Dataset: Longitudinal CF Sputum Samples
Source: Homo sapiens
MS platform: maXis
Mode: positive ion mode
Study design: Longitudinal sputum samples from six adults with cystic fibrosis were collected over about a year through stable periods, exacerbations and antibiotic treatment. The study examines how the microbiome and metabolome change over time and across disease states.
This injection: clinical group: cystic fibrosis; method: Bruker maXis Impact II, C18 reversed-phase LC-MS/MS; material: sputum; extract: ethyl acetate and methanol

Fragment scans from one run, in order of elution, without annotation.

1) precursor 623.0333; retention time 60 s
strong (>30%): 540.004 623.031 558.016 477.996
medium (5-30%): 393.969 455.988 415.972 351.961 475.993 413.977 541.019 353.954 331.962 289.944 559.032 329.960 542.012 457.975 354.941

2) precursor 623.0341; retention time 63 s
strong (>30%): 540.006 623.035 558.015 477.985
medium (5-30%): 413.981 415.978 475.997 393.975 541.002 455.995 289.938 331.951 478.978 353.955 207.953 414.958 559.013

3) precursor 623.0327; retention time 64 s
strong (>30%): 540.006 623.030 558.016 477.986 475.994
medium (5-30%): 455.990 393.969 289.947 457.983 413.978 541.015 559.024 415.970 351.962 215.132 373.970 110.069 269.936

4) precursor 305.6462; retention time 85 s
strong (>30%): 110.067 84.039
medium (5-30%): 221.102 70.060 215.135 176.080 249.098 194.089 102.052 156.075 204.076 111.070 267.103 120.077 250.090 166.057
weak (<5%): 209.113

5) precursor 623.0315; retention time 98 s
strong (>30%): 540.009 623.034 558.018 393.971
medium (5-30%): 477.995 475.996 413.976 455.986 541.014 331.949 415.969 351.961 494.008 352.945 542.018 476.999 411.976 248.981 478.996

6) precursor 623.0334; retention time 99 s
strong (>30%): 540.007 623.030 475.995 477.991
medium (5-30%): 413.974 558.016 393.971 541.014 455.989 351.962 311.947 285.945 289.945 457.987 415.980 291.940 478.980

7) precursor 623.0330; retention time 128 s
strong (>30%): 540.006 623.034 558.016
medium (5-30%): 477.993 393.973 475.993 415.973 413.978 541.007 290.929 457.985 455.988 353.954 269.933 351.960 331.958 349.968 289.937 479.008 391.986 329.965 246.921

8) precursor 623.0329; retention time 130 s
strong (>30%): 540.007 623.035 475.993 477.988 393.972
medium (5-30%): 558.017 413.976 455.989 351.957 415.971 457.981 478.999 269.939 331.948 125.988 349.967 541.013 395.957 495.993 329.959 289.948 476.993

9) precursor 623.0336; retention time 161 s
strong (>30%): 623.033 540.005 558.010 475.999 455.988
medium (5-30%): 413.975 393.968 477.995 415.979 541.010 373.957 411.983 457.980 136.059 331.952 520.008

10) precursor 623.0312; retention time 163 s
strong (>30%): 623.032 540.006 477.994 415.976
medium (5-30%): 413.981 558.014 393.973 475.987 289.943 455.986 351.968 269.938 290.935 602.026 309.955

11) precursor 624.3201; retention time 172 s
strong (>30%): 622.032
medium (5-30%): 540.009 558.015 477.989 157.094 244.129 475.997
weak (<5%): 129.099 541.008 393.971 70.060 415.976 226.120

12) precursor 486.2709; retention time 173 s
strong (>30%): 155.080 127.084 283.178 129.099 70.059 380.234 244.129
medium (5-30%): 98.055 195.116 252.136 186.123 284.178 126.053 167.118 372.225 477.285 360.700 312.682 349.185 312.178 381.237 119.081

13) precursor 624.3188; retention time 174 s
strong (>30%): 622.030
medium (5-30%): 540.008 477.990 558.016
weak (<5%): 455.988 413.979

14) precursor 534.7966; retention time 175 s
strong (>30%): 155.080 127.084 380.229 244.129 70.060
medium (5-30%): 283.178 126.052 252.132 167.116 526.298 195.112 129.099 98.056 477.284 349.188 186.123 381.235 156.079 284.180 312.178 226.117 84.075

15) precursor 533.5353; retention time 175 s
strong (>30%): 155.079 127.083 380.229 244.129 126.052 70.060
medium (5-30%): 283.179 129.099 252.133 195.112 477.283 186.123 526.306 381.234 98.055 360.706 409.235 312.180 167.116 156.080 349.191 372.225

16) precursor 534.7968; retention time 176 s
strong (>30%): 155.078 127.084 380.228 70.060 244.129
medium (5-30%): 283.176 126.052 129.098 195.112 98.054 252.133 477.286 186.122 381.236 526.305 128.085 292.165 349.183 409.227 478.287 226.117 360.707

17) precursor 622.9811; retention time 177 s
strong (>30%): 244.128 540.010 155.079 147.074 127.084 558.015
medium (5-30%): 477.990 70.060 475.996 331.956 455.990 245.127 226.118 413.983 101.065 351.958 129.100 541.005 227.099 198.122 415.974 486.753

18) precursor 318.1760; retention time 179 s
strong (>30%): 110.068 237.134 166.058 70.060 220.109 84.076 129.098
medium (5-30%): 86.092 251.151 209.138 130.084 136.074 147.111 223.156 84.040 102.050 72.077 111.069 74.055 258.147 231.097 164.113

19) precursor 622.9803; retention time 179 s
strong (>30%): 540.005 244.130 477.985 558.021 70.059 127.083
medium (5-30%): 475.998 155.081 415.974 129.099 230.078 455.990 393.972 413.979 101.067 226.120 541.012 147.071 351.962 84.039 227.098 245.140

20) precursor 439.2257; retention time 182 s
strong (>30%): 110.068 70.060 215.139 227.103
medium (5-30%): 143.115 72.076 356.144 396.152 267.106 199.107 221.104 354.174 378.142 84.040 84.076 352.198 102.051 156.075 129.098 239.113 162.100 334.184

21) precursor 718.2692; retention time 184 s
strong (>30%): 251.101 279.099 336.120
medium (5-30%): 136.073 296.124 262.073 423.151 242.070 252.106 259.103 244.127 260.088 337.124 318.107 395.154 182.080 474.160 237.089 422.170 297.131 202.084 380.228

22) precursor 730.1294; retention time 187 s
strong (>30%): 244.130 155.079 127.085 70.059
medium (5-30%): 126.052 147.075 380.231 252.135 195.112 283.176 349.187 98.056 331.162 227.101 130.046 226.119 283.144 245.133 157.096 185.088 186.124 156.082

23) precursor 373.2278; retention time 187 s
strong (>30%): 129.099 201.123 84.076 86.092
medium (5-30%): 240.132 260.198 141.100 156.099 88.036 243.170 130.103 110.066 258.144 371.225 102.049 202.128 147.108 132.100 213.125 222.125
weak (<5%): 241.132 195.109

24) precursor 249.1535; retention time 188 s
strong (>30%): 84.076 129.100 86.092
medium (5-30%): 240.133 141.100 110.019 84.037 139.083 201.123 241.123 96.078 85.033 243.170 85.076 130.102 222.118
weak (<5%): 195.110 213.124 102.055 130.083 132.099 242.141

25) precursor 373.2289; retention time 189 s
strong (>30%): 129.099 84.076
medium (5-30%): 201.121 86.091 240.134 147.112 260.196 156.098 130.104 110.068 258.149 70.060 243.173 120.079 88.037 84.041 213.119
weak (<5%): 132.098 157.133 241.120 69.065 139.085

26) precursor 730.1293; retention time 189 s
strong (>30%): 244.131 155.080 127.084
medium (5-30%): 70.060 126.053 380.233 147.074 349.187 195.111 129.099 98.054 331.165 283.140 227.104 252.134 99.060 101.066 130.046 198.123 167.116 266.111 224.140

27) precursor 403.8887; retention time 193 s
strong (>30%): 237.134 129.099 110.067 166.059 220.107 350.218 84.076
medium (5-30%): 238.136 223.156 240.133 209.141 70.061 251.151 352.195 227.101 164.114 290.159 72.075 84.040 86.092 324.204 231.095

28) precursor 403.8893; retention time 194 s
strong (>30%): 237.134 129.100 110.068 166.059 84.076 70.060 220.106
medium (5-30%): 251.149 223.156 350.220 209.137 240.135 72.076 164.116 84.039 227.102 238.136 290.162 86.093 180.112 352.196 199.110

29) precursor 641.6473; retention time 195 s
strong (>30%): 203.102 70.060
medium (5-30%): 101.068 226.118 86.093 229.122 84.040 129.101 415.198 463.229 110.067 326.147 243.110 116.069 129.064 217.116 512.217 183.152 297.122 212.139 199.067 141.063

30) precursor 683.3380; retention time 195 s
strong (>30%): 187.143 215.139
medium (5-30%): 110.068 592.287 266.122 70.060 86.091 169.131 325.184 283.142 367.174 481.252 226.115 464.229 239.117 344.178 129.100 155.095 188.149 564.289 436.232 102.052

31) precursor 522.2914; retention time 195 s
strong (>30%): 185.165 129.098 86.092 213.158 284.127 244.129 70.060 185.090
medium (5-30%): 226.118 372.699 371.161 186.166 157.094 84.076 141.101 72.077 416.219 412.223 345.176 513.271 212.143 373.200

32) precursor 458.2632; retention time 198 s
strong (>30%): 215.139 291.147 86.092
medium (5-30%): 70.060 216.142 272.157 136.071 110.066 129.101 185.092 181.098 87.095 209.097 95.056
weak (<5%): 212.101

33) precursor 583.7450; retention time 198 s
strong (>30%): 291.146
medium (5-30%): 215.138 292.149 251.152 70.060
weak (<5%): 223.155 110.065 86.092 243.109 261.097 120.062 226.089

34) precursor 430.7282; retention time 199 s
strong (>30%): 201.122
medium (5-30%): 86.091 156.099 129.097 400.195 268.138 388.179 240.144 110.066 269.126 185.165 202.125 197.103 70.059 383.169 183.110 184.096 312.131 84.077 120.078
weak (<5%): 166.086 84.040

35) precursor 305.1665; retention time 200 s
strong (>30%): 129.100 84.076 86.091 173.127
medium (5-30%): 209.091 226.118 120.078 294.182 244.129 184.106 128.104 130.102 60.038
weak (<5%): 87.051 101.103 147.110 130.084 262.141 277.150 87.096 227.106 85.079

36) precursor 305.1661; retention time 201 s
strong (>30%): 129.099 84.076 86.092
medium (5-30%): 173.127 120.078 226.117 128.105 184.111 294.178 209.096 110.066 111.087
weak (<5%): 262.141 84.039 139.085

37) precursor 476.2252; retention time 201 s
strong (>30%): 201.122 129.101 86.091
medium (5-30%): 156.101 141.099 84.074 159.075 187.069 294.184 183.111 110.068 215.139 130.084 120.079 147.111 235.112 259.093 202.126 102.050 181.061 245.078 199.067

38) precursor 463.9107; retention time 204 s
strong (>30%): 110.067 215.139 454.243 70.060 86.092 136.073
medium (5-30%): 112.083 199.105 253.165 227.101 267.113 120.079 201.122 84.078 356.143 84.039 72.075 115.084 277.117 341.269 157.058 129.102

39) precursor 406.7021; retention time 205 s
strong (>30%): 235.118 110.067 86.092 215.139 173.089 166.058
medium (5-30%): 207.123 136.073 84.039 197.126 70.060 273.134 236.119 102.050 162.101 398.181 301.132 84.079 120.077 228.111 129.099 111.072

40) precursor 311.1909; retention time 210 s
strong (>30%): 110.067 86.092 235.118 166.059
medium (5-30%): 209.103 207.124 157.132 162.100 181.110 70.059 138.062 111.068 120.077 306.165
weak (<5%): 95.056 129.098 236.122 167.061 136.085 164.078 139.065 93.040

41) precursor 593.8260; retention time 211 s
strong (>30%): 229.117 84.076 84.040 129.100 86.092 118.083 183.111 101.067 455.333
medium (5-30%): 483.330 197.164 102.051 406.738 230.117 242.151 72.075 370.248 241.080 216.100 397.730 398.228 312.132

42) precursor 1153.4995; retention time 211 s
strong (>30%): 1153.500
medium (5-30%): 860.361 941.346 432.138 644.291 648.211 988.415 294.147 942.352 842.348 731.318 989.422 861.367 776.272 630.195 517.183 739.294 970.408 854.315 713.312 1135.485 185.166

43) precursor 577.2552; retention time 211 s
strong (>30%): 185.163 120.078 86.092 166.084 84.040 203.101 213.160 277.119
medium (5-30%): 231.113 203.065 432.137 317.113 102.050 276.132 175.070 217.082 260.089 201.121 129.098 101.067 345.102 186.167

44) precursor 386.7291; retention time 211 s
strong (>30%): 201.123 86.092 129.098
medium (5-30%): 258.148 141.100 257.162 345.225 84.040 102.049 156.100 286.144 183.114 275.172 147.108 239.146 215.139 110.070 158.094 202.127 242.153 157.094 232.140

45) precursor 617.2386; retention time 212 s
strong (>30%): 185.163 86.092 120.078 166.086 213.159
medium (5-30%): 84.040 72.077 277.118 101.066 276.135 602.209 203.068 199.071 317.113 432.142 286.108 428.144 540.010 230.081 414.124 228.133 388.147

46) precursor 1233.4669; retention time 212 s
strong (>30%): 1233.470 1135.484
medium (5-30%): 644.291 923.331 1136.498 842.349 819.254 721.281 1068.391 432.137 970.413 1021.312 294.144 664.259 836.314 1137.494 971.415 1022.325 758.260 607.231 856.225 713.304

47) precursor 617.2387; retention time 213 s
strong (>30%): 185.163 86.092 120.077 166.085
medium (5-30%): 213.160 84.039 143.116 72.076 277.117 276.135 202.082 231.115 540.007 314.098 602.197 299.097 186.166 343.125 102.052 386.208 173.127 216.098

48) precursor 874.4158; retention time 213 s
strong (>30%): 401.205
medium (5-30%): 284.124 213.085 402.212 456.210 502.250 355.162 286.140 86.092 383.194 474.225 874.408 373.172 457.213
weak (<5%): 314.137 553.265 411.184 304.151 403.209 302.137 185.091 171.074

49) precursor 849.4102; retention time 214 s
strong (>30%): 849.410 348.168 502.250 110.067
medium (5-30%): 320.174 314.134 560.249 503.256 213.086 235.117 808.002 484.241 661.295 718.314 349.169 70.061 290.169 445.213 639.311 621.296 405.203 831.401

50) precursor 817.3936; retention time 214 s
strong (>30%): 401.202 403.183 284.125 213.087 298.141 227.101 201.121
medium (5-30%): 302.133 402.208 404.186 314.136 229.119 399.190 199.106 385.170 86.091 285.126 502.251 187.070 256.129 304.149 516.265

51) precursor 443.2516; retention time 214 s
strong (>30%): 229.153 187.106
medium (5-30%): 70.060 226.156 187.141 86.093 142.086 201.121 230.160 129.100 215.138 110.069 120.075 127.086 84.039 84.075 72.077
weak (<5%): 186.118 136.071 101.067 129.063 213.085

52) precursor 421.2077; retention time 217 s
strong (>30%): 129.099 136.074 84.077 86.092
medium (5-30%): 225.106 70.060 186.122 141.099 284.123 155.080 243.141 104.049 110.067 267.116 120.077 397.218 406.214 147.111 127.083 282.153 130.105 169.099

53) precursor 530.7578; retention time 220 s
strong (>30%): 120.078 110.068
medium (5-30%): 86.092 229.118 282.119 225.096 263.103 121.081 195.084 118.081 84.040 215.137 116.067 201.123 228.136 72.075 136.075 264.111 425.218 101.069 197.102 111.068

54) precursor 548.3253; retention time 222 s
strong (>30%): 86.092 199.179 244.167 227.176 183.147
medium (5-30%): 203.101 358.205 231.096 325.190 211.140 87.096 147.111 226.154 341.184 129.101 187.143 70.059 213.088 396.219 169.096 197.127 326.172

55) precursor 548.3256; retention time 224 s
strong (>30%): 86.092 244.165 199.179 231.096 325.187
medium (5-30%): 136.074 227.174 358.207 203.102 183.147 129.099 211.143 70.061 313.187 302.134 215.140 341.184 326.188 102.051 173.092 359.219 87.095

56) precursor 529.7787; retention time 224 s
strong (>30%): 120.077
medium (5-30%): 249.123 166.083 253.116 102.051 277.120 207.112 121.081 110.068 250.125
weak (<5%): 189.088 86.091 129.100 171.076 84.039 199.069 254.121 346.142 217.085 278.121 171.110

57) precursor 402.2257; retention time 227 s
strong (>30%): 173.126 254.160 86.092
medium (5-30%): 237.133 203.102 185.102 70.058 113.069 373.236 259.155 209.140 384.206 120.075 195.115 350.183 212.142 112.085 87.096 167.092 385.211 217.135 174.128

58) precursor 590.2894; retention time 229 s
strong (>30%): 136.073 239.110 340.160 182.080 421.220 322.153 439.232
medium (5-30%): 165.053 193.096 102.050 137.077 120.076 265.119 195.086 323.150 240.117 201.124 110.067 235.104 393.225 86.092 84.038

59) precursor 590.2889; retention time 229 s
strong (>30%): 136.073 239.112 182.081 340.165 165.052
medium (5-30%): 439.232 322.151 421.219 193.098 110.066 235.107 86.091 296.139 137.077 173.129 70.060 265.121 440.228 377.152 187.068 167.088 293.110

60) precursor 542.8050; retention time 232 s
strong (>30%): 120.078 249.124 166.083 277.120
medium (5-30%): 267.133 360.158 229.155 231.098 121.080 70.058 102.052 211.145 250.125 86.092 213.088 268.138 221.131 186.087 129.098 203.101 251.103 187.109

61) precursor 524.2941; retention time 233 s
strong (>30%): 276.040
medium (5-30%): 120.078 269.135 86.092 282.038 129.101 156.009 226.159 217.088 110.069 121.083 292.009
weak (<5%): 231.124 140.013 227.067 245.069 328.029 70.060 254.058 267.124 183.114 102.054

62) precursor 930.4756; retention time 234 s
strong (>30%): 403.185 227.102
medium (5-30%): 316.154 415.220 397.212 516.261 298.145 276.041 385.171 930.470 387.222 416.220 229.120 404.177 500.313 70.059 302.138 369.222 254.061 510.294 528.300 187.107

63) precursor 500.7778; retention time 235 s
strong (>30%): 159.090 173.127 215.139 70.060 86.092 298.154
medium (5-30%): 129.098 216.142 185.091 84.076 254.114 120.077 160.094 315.182 302.171 110.069 157.096 201.121 197.127 167.081 113.069 170.059
